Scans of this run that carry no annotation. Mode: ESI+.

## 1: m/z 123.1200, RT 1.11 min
mz <- c(58.0656, 72.0810, 84.0809, 100.0755, 112.1118)
intensity <- c(331, 1000, 409, 422, 526)

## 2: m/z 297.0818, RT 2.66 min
mz <- c(75.9910, 94.0908, 111.8780, 123.9399, 124.0309, 124.0369, 130.1084, 179.1821, 179.1900, 179.8620, 248.0945, 276.9827, 281.0500, 283.0299)
intensity <- c(454, 360, 353, 375, 367, 462, 362, 589, 408, 497, 405, 417, 1000, 761)

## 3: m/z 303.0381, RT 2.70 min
mz <- c(60.8994, 73.8888, 73.9134, 75.9893, 124.0135, 124.0319, 124.0941, 124.1207, 144.0200, 170.9963, 179.1330, 179.1470, 179.1816, 189.0065, 207.0174, 285.0274, 303.0384)
intensity <- c(52, 42, 46, 56, 57, 51, 46, 49, 47, 471, 57, 46, 70, 1000, 222, 69, 157)

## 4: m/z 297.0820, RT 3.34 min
mz <- c(63.0770, 86.8941, 94.0121, 111.9211, 123.9339, 135.1076, 150.8626, 155.0957, 192.0688, 220.7550, 252.7881, 281.0500)
intensity <- c(481, 577, 554, 545, 606, 471, 583, 646, 525, 577, 671, 1000)

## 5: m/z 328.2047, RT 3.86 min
mz <- c(54.0162, 67.0077, 68.9260, 86.0966, 94.1173, 108.9540, 124.0584, 179.1325, 179.1471, 179.1559, 200.8802, 202.8500, 243.1159, 328.2043)
intensity <- c(36, 36, 47, 137, 43, 36, 49, 49, 44, 55, 46, 41, 154, 1000)

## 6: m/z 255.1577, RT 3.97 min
mz <- c(168.1211, 194.1290, 195.1125, 195.1322, 196.1160, 238.1379)
intensity <- c(23, 24, 243, 122, 1000, 94)

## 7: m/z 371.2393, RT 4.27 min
mz <- c(75.9935, 85.9271, 94.0564, 94.0666, 118.0859, 149.8472, 179.0957, 179.1295, 179.1381, 179.1523, 188.1112, 195.1129, 227.8820, 254.1602, 289.0260, 304.0487, 314.0653, 371.2395)
intensity <- c(82, 54, 69, 60, 912, 62, 57, 62, 57, 66, 78, 64, 86, 1000, 70, 76, 63, 124)

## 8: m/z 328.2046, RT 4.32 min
mz <- c(73.9370, 86.0799, 86.0965, 87.0684, 155.0861, 162.8755, 164.9230, 179.1472, 179.1559, 192.2249, 243.1154, 328.2046)
intensity <- c(34, 31, 106, 46, 44, 32, 33, 41, 45, 45, 231, 1000)

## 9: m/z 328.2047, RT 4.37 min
mz <- c(68.0815, 86.0966, 124.0560, 132.8849, 179.1198, 179.1349, 179.1573, 179.8580, 243.1153, 273.1089, 328.2045)
intensity <- c(29, 120, 41, 39, 35, 42, 35, 40, 258, 31, 1000)

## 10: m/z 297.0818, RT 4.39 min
mz <- c(53.0017, 89.8611, 124.0629, 124.0877, 134.1020, 139.9581, 172.8420, 179.1041, 179.1194, 179.1581, 179.1668, 179.1767, 225.8727, 281.0495, 283.0292, 291.0591, 293.1664)
intensity <- c(356, 527, 601, 484, 383, 431, 448, 627, 492, 622, 466, 411, 888, 1000, 947, 445, 431)

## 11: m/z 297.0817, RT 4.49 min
mz <- c(68.9256, 73.0470, 124.1097, 125.8448, 142.0417, 179.1131, 179.1267, 179.1495, 179.1590, 194.2294, 206.9613, 228.7396, 281.0504, 283.0298)
intensity <- c(343, 344, 390, 283, 308, 391, 482, 385, 366, 307, 328, 323, 1000, 642)

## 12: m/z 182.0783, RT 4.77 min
mz <- c(73.9947, 74.0793, 75.9888, 84.0808, 86.1155, 94.0872, 122.8717, 135.0919, 154.1416, 168.0849, 179.1244, 179.1482, 179.8554, 182.0786)
intensity <- c(103, 99, 140, 104, 101, 95, 108, 153, 266, 117, 123, 176, 146, 1000)

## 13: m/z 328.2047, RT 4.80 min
mz <- c(82.0489, 82.0519, 86.0965, 243.1156, 328.2044)
intensity <- c(13, 6, 101, 218, 1000)

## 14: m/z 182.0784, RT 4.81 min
mz <- c(64.0829, 68.9296, 70.9005, 78.9787, 84.0809, 104.0097, 126.0739, 135.1037, 150.9268, 154.1414, 182.0783)
intensity <- c(36, 49, 47, 36, 40, 40, 48, 50, 38, 109, 1000)

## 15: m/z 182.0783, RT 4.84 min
mz <- c(51.8945, 64.0685, 70.0654, 75.9904, 75.9930, 82.9777, 84.0809, 94.0523, 98.9528, 125.0704, 126.0739, 154.1415, 164.1062, 179.1355, 179.1446, 179.1546, 182.0784)
intensity <- c(35, 41, 46, 36, 41, 37, 68, 61, 40, 37, 67, 97, 48, 43, 69, 61, 1000)

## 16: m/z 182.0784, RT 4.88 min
mz <- c(56.0636, 70.0655, 84.0809, 85.0843, 94.0579, 109.0474, 122.8455, 123.9934, 123.9983, 125.0704, 126.0739, 154.1051, 154.1415, 164.1067, 179.1371, 182.0786)
intensity <- c(72, 75, 206, 110, 85, 79, 82, 93, 83, 123, 136, 198, 261, 104, 88, 1000)

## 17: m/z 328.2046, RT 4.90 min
mz <- c(82.0489, 82.0519, 86.0965, 243.1156, 328.2044)
intensity <- c(10, 6, 120, 244, 1000)

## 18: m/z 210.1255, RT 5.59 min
mz <- c(149.1071, 150.1103, 192.1209)
intensity <- c(62, 290, 1000)

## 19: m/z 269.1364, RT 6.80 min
mz <- c(196.0599, 209.1279, 234.1119, 251.1383, 269.1347)
intensity <- c(23, 383, 34, 1000, 624)

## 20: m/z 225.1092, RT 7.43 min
mz <- c(104.0582, 148.1118, 149.9114, 179.0778, 179.0914, 179.1073, 179.1170, 179.1259, 179.1367, 225.1094)
intensity <- c(57, 64, 71, 70, 85, 65, 78, 63, 66, 1000)

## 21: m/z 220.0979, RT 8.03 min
mz <- c(50.9717, 72.0813, 75.0263, 75.9884, 85.8644, 85.8675, 90.0549, 120.0535, 124.1055, 135.0916, 172.0946, 179.0686, 179.0832, 179.0998, 179.1088, 179.1188, 179.8550, 220.0978)
intensity <- c(35, 51, 39, 40, 40, 52, 116, 42, 43, 51, 106, 44, 43, 47, 47, 46, 51, 1000)

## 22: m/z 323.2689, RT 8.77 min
mz <- c(72.0811, 73.9215, 85.8723, 114.0910, 126.9017, 135.1020, 179.0594, 179.0706, 179.0866, 179.0951, 179.8658, 200.0465, 202.7616, 304.0452, 323.2683)
intensity <- c(54, 57, 57, 156, 53, 69, 72, 71, 64, 83, 71, 50, 51, 96, 1000)

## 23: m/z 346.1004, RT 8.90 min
mz <- c(85.8740, 124.0308, 124.0461, 155.0884, 155.8380, 179.0603, 179.0871, 179.0955, 179.1196, 179.8671, 182.0836, 199.0862, 214.0726, 214.1599, 228.2552, 310.2561, 339.2252, 346.0998)
intensity <- c(57, 55, 53, 64, 46, 56, 76, 56, 53, 49, 105, 271, 223, 47, 46, 46, 45, 1000)

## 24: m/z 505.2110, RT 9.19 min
mz <- c(70.0655, 75.9930, 85.8732, 85.8765, 123.9941, 167.0806, 179.0491, 179.0826, 179.0929, 199.2381, 211.0935, 211.8634, 263.1385, 298.1977, 304.0493, 377.0059, 499.3384, 505.2099)
intensity <- c(1000, 66, 92, 79, 78, 70, 71, 94, 90, 61, 72, 67, 661, 59, 76, 79, 71, 183)

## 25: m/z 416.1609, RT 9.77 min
mz <- c(61.9214, 85.8767, 85.8796, 124.1208, 124.1492, 135.1011, 155.0905, 179.0451, 179.0831, 179.0916, 184.9991, 205.2054, 255.1490, 294.7364, 304.0394, 304.0567, 340.1731, 416.1605)
intensity <- c(55, 59, 73, 65, 62, 71, 74, 79, 78, 61, 64, 57, 60, 64, 70, 115, 57, 1000)

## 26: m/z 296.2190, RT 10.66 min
mz <- c(61.0830, 85.8747, 85.8778, 85.8807, 124.1037, 124.1172, 130.9752, 135.0903, 159.9119, 179.0741, 226.9901, 278.3214, 289.9973, 296.2188)
intensity <- c(58, 57, 124, 79, 57, 65, 72, 81, 69, 76, 111, 59, 83, 1000)

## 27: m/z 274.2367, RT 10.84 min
mz <- c(62.0605, 68.9285, 69.0702, 83.0859, 85.8727, 85.8862, 85.8953, 155.0930, 177.1632, 179.0472, 179.0847, 205.1314, 211.7769, 256.2262, 274.2370)
intensity <- c(1000, 21, 34, 21, 22, 29, 22, 21, 25, 27, 21, 20, 21, 185, 150)

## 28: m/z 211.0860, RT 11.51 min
mz <- c(53.9173, 75.9010, 86.0964, 94.0914, 124.0211, 124.0271, 170.1276, 178.9132, 179.0387, 179.0871, 179.0975, 183.0301, 200.0880, 211.0861)
intensity <- c(60, 58, 87, 75, 81, 99, 62, 68, 71, 76, 89, 62, 66, 1000)

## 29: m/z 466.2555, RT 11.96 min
mz <- c(51.9307, 54.0190, 75.9916, 85.8780, 86.0601, 94.9583, 155.0890, 179.0341, 179.0883, 214.1560, 247.2005, 276.2315, 294.2419, 304.0476)
intensity <- c(39, 38, 61, 68, 268, 43, 52, 50, 80, 43, 47, 179, 1000, 79)

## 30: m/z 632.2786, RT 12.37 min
mz <- c(85.8840, 85.8880, 124.0495, 135.1042, 179.0434, 179.0625, 179.0730, 195.0023, 198.8131, 233.7941, 277.0880, 279.9875, 304.0452, 357.0547, 404.2345, 438.0936, 632.2788)
intensity <- c(56, 52, 63, 56, 95, 90, 61, 1000, 55, 52, 67, 52, 77, 852, 63, 64, 594)

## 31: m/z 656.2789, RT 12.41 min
mz <- c(85.8761, 124.0436, 133.8321, 179.8737, 195.0024, 226.2309, 277.0888, 290.7269, 357.0544, 366.9675, 634.6938, 640.3182, 656.2788)
intensity <- c(44, 39, 44, 49, 1000, 91, 64, 43, 628, 41, 45, 83, 323)

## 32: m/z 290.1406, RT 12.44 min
mz <- c(68.9266, 85.8784, 85.8815, 85.8843, 114.9551, 145.0187, 156.8781, 179.0323, 179.0739, 179.0827, 179.8622, 245.1068, 249.8043, 258.1774, 290.1404)
intensity <- c(59, 55, 98, 75, 62, 52, 51, 59, 70, 103, 64, 1000, 75, 55, 550)

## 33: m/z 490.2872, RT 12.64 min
mz <- c(75.9895, 85.8800, 85.8828, 85.8880, 85.8964, 113.0318, 135.0949, 136.0365, 179.0555, 179.0788, 179.0880, 223.9877, 249.1202, 264.1562, 304.0526, 326.0379, 377.2031, 490.2872)
intensity <- c(36, 30, 33, 28, 27, 27, 32, 306, 37, 27, 39, 112, 255, 89, 56, 28, 98, 1000)

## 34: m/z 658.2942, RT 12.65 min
mz <- c(70.0201, 75.9922, 175.9984, 179.0374, 179.0880, 195.0024, 223.2565, 226.0872, 273.0466, 277.0877, 348.2788, 357.0546, 640.3191, 658.2933)
intensity <- c(24, 34, 31, 28, 41, 1000, 28, 39, 32, 48, 28, 673, 56, 322)

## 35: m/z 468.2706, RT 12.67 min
mz <- c(68.9264, 85.8767, 86.0602, 94.1297, 95.0855, 112.0988, 155.0882, 179.0432, 179.0804, 179.0898, 212.2508, 227.1379, 278.2471, 296.2575, 301.6698, 304.0510, 314.2677, 463.7682)
intensity <- c(27, 27, 227, 25, 36, 25, 29, 25, 31, 34, 31, 26, 193, 1000, 24, 41, 38, 28)

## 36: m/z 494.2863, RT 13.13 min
mz <- c(86.0601, 98.0599, 179.0850, 227.8109, 304.2626, 322.2732, 340.2829, 494.2863)
intensity <- c(209, 36, 27, 20, 192, 1000, 40, 26)

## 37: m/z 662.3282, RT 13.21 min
mz <- c(67.0821, 104.0847, 138.1478, 179.0538, 179.0865, 217.1775, 248.1946, 304.0403, 304.0565, 324.0656, 328.2626, 328.2834, 640.2792)
intensity <- c(50, 45, 50, 52, 103, 57, 52, 121, 63, 54, 1000, 88, 54)

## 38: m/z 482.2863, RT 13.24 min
mz <- c(85.8778, 85.8806, 86.0601, 89.1026, 97.0909, 124.1566, 135.0860, 155.0776, 179.0806, 179.0886, 187.1193, 223.7724, 292.2629, 296.9066, 304.0396, 310.2731, 328.2624, 427.7388)
intensity <- c(93, 51, 255, 62, 50, 70, 57, 62, 53, 61, 50, 184, 178, 59, 99, 1000, 94, 51)

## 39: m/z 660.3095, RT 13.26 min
mz <- c(62.0922, 85.8758, 85.8788, 85.8969, 175.9462, 179.0840, 179.0924, 179.8380, 195.0024, 225.1102, 227.7994, 247.2174, 277.0892, 295.7272, 304.0489, 357.0547, 640.3259, 660.3079)
intensity <- c(51, 58, 53, 59, 51, 51, 76, 74, 1000, 50, 58, 44, 69, 62, 67, 660, 80, 433)

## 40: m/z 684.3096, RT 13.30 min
mz <- c(68.9255, 75.9902, 76.0326, 85.8943, 135.0936, 155.0816, 162.0064, 195.0024, 223.0174, 277.0888, 304.0392, 304.0591, 357.0295, 357.0547, 522.2581, 543.0106, 640.3624, 684.3094)
intensity <- c(25, 26, 24, 22, 24, 28, 22, 1000, 71, 95, 47, 38, 42, 921, 55, 22, 42, 365)

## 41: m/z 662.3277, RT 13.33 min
mz <- c(82.9903, 85.8769, 98.0600, 104.0752, 144.8887, 155.1055, 168.8308, 169.1806, 179.0526, 179.0815, 179.0912, 291.3583, 304.0424, 328.2625, 342.8660, 469.2982, 640.2961, 640.3528)
intensity <- c(62, 126, 103, 55, 66, 70, 62, 77, 73, 84, 72, 63, 135, 1000, 68, 69, 78, 132)

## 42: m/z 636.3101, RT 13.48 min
mz <- c(70.0991, 85.8800, 85.8922, 155.0845, 169.1802, 179.0472, 179.0728, 179.0967, 191.0614, 195.0023, 304.0443, 357.0547, 366.2477, 636.3101)
intensity <- c(63, 83, 84, 77, 81, 100, 69, 108, 68, 1000, 130, 744, 75, 609)

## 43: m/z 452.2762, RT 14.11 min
mz <- c(78.0539, 85.8722, 85.8804, 85.8898, 88.9029, 91.9369, 178.8459, 179.0470, 179.0669, 179.0751, 179.0906, 179.1000, 205.0827, 224.1079, 280.2625, 304.0465)
intensity <- c(47, 68, 65, 74, 50, 53, 61, 55, 71, 71, 82, 62, 52, 208, 1000, 113)

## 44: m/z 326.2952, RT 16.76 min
mz <- c(62.0604, 63.0638, 64.0647, 67.0546, 81.0702, 95.0857, 96.0890, 105.9317, 124.1603, 179.0674, 179.0932, 304.0558, 308.2852, 309.2702, 326.2955)
intensity <- c(1000, 290, 118, 38, 45, 52, 41, 28, 30, 46, 42, 33, 36, 36, 271)

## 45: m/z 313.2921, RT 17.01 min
mz <- c(56.9282, 62.0605, 63.0575, 63.0638, 83.0857, 85.8693, 110.8806, 124.9782, 155.0957, 157.2025, 179.0981, 179.1063, 179.8792, 224.0663, 296.2662, 304.0360, 304.0563, 313.2920)
intensity <- c(38, 1000, 48, 104, 48, 54, 39, 37, 41, 38, 49, 56, 42, 39, 58, 72, 74, 225)

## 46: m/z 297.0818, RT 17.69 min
mz <- c(81.9091, 85.8723, 85.8924, 99.1285, 156.0199, 167.0531, 179.0479, 179.0633, 179.0867, 179.0951, 184.8537, 193.1576, 198.1418, 223.7397, 254.7752, 281.0505, 283.0298)
intensity <- c(297, 344, 260, 318, 323, 322, 367, 403, 606, 513, 337, 307, 383, 893, 315, 1000, 679)

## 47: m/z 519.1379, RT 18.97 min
mz <- c(73.0471, 91.0575, 114.0730, 149.0446, 155.0928, 167.0552, 190.0711, 221.0838, 223.0635, 239.0939, 281.0506, 299.0611, 322.0767, 344.9759, 359.0274, 415.0355, 503.1064, 519.1365)
intensity <- c(277, 128, 28, 262, 36, 193, 27, 45, 35, 78, 139, 1000, 43, 111, 63, 140, 164, 37)

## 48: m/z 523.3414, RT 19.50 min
mz <- c(81.0702, 85.8816, 85.8995, 91.0264, 127.9025, 151.0756, 169.1763, 179.0217, 179.0375, 179.0657, 179.0744, 197.0806, 223.0951, 224.0067, 225.8528, 304.0525, 470.7426, 523.3401)
intensity <- c(65, 89, 57, 61, 58, 65, 68, 77, 72, 60, 100, 1000, 58, 59, 122, 66, 73, 100)

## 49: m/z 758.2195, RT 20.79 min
mz <- c(73.0471, 91.0574, 149.0444, 167.0555, 221.0837, 225.0420, 239.0937, 281.0507, 299.0610, 359.0275, 429.0877, 503.1063, 716.0445, 716.1669, 716.2240, 716.3068, 716.3931, 758.2201)
intensity <- c(754, 324, 405, 304, 154, 159, 273, 208, 1000, 343, 333, 390, 216, 184, 158, 356, 169, 244)

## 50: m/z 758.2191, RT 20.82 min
mz <- c(73.0471, 91.0574, 149.0446, 167.0551, 221.0837, 225.0422, 239.0940, 281.0505, 299.0611, 304.0465, 344.9754, 355.0684, 359.0266, 429.0884, 503.1069, 716.1807, 716.3136, 758.2216)
intensity <- c(1000, 264, 453, 186, 166, 267, 314, 267, 843, 223, 161, 193, 368, 267, 271, 213, 319, 255)

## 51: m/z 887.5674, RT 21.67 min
mz <- c(135.0977, 139.9231, 155.0883, 179.8615, 226.1618, 231.0231, 304.0489, 330.0116, 640.3659, 715.9635, 716.0191, 716.1514, 716.2032, 716.2874, 716.3756, 716.4505, 725.5160, 887.5667)
intensity <- c(63, 42, 46, 45, 39, 56, 89, 39, 57, 92, 158, 135, 175, 202, 135, 62, 153, 1000)

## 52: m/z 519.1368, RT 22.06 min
mz <- c(73.0471, 85.8849, 91.0575, 135.1021, 149.0447, 155.0910, 167.0552, 173.0233, 179.0431, 225.0427, 281.0502, 288.1170, 299.0609, 335.1830, 344.9754, 359.0277, 415.0354, 503.1060)
intensity <- c(213, 42, 114, 46, 210, 47, 200, 39, 49, 40, 201, 40, 1000, 42, 139, 92, 126, 107)

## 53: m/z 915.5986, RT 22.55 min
mz <- c(80.1105, 85.8913, 85.8948, 124.1473, 179.0444, 179.0538, 304.0508, 481.1412, 632.9172, 640.3121, 715.8103, 715.8702, 715.9295, 716.1266, 716.2185, 716.3010, 753.5460, 915.5988)
intensity <- c(60, 74, 76, 62, 62, 82, 84, 59, 57, 117, 67, 153, 201, 253, 263, 109, 183, 1000)

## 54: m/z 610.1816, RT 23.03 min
mz <- c(73.0471, 85.8993, 91.0575, 114.0729, 124.0828, 149.0445, 167.0552, 179.0504, 221.0841, 222.9872, 239.0946, 281.0504, 285.0088, 299.0609, 304.0415, 344.9754, 355.0686, 610.1819)
intensity <- c(842, 104, 281, 140, 88, 177, 110, 96, 184, 231, 305, 106, 419, 316, 191, 94, 886, 1000)

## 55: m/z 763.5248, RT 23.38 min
mz <- c(85.9158, 94.1246, 124.0910, 178.9762, 179.8789, 278.3136, 304.0438, 322.1489, 331.3747, 394.4820, 640.3052, 715.6152, 715.6775, 715.8636, 715.9518, 716.0237, 723.9914, 763.5244)
intensity <- c(88, 50, 51, 71, 81, 49, 204, 53, 59, 55, 96, 98, 233, 209, 297, 59, 53, 1000)

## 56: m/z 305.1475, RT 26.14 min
mz <- c(68.9264, 85.9020, 85.9122, 105.0916, 173.0580, 179.0080, 179.0331, 185.0576, 257.1265, 259.1421, 274.8789, 305.1466)
intensity <- c(33, 40, 40, 29, 44, 45, 31, 176, 158, 1000, 33, 41)

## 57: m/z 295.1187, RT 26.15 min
mz <- c(74.9564, 81.9969, 85.9051, 136.0728, 137.8969, 155.0855, 169.1519, 179.0204, 179.0436, 179.0526, 179.8659, 183.0421, 185.0581, 205.2024, 257.1259, 259.1421, 275.1507, 295.1177)
intensity <- c(42, 39, 49, 40, 49, 49, 44, 64, 52, 49, 54, 54, 230, 43, 148, 1000, 53, 698)

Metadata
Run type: pooled QC
Method: positive ionization, MS/MS, C18 HPLC-HRMS
Study: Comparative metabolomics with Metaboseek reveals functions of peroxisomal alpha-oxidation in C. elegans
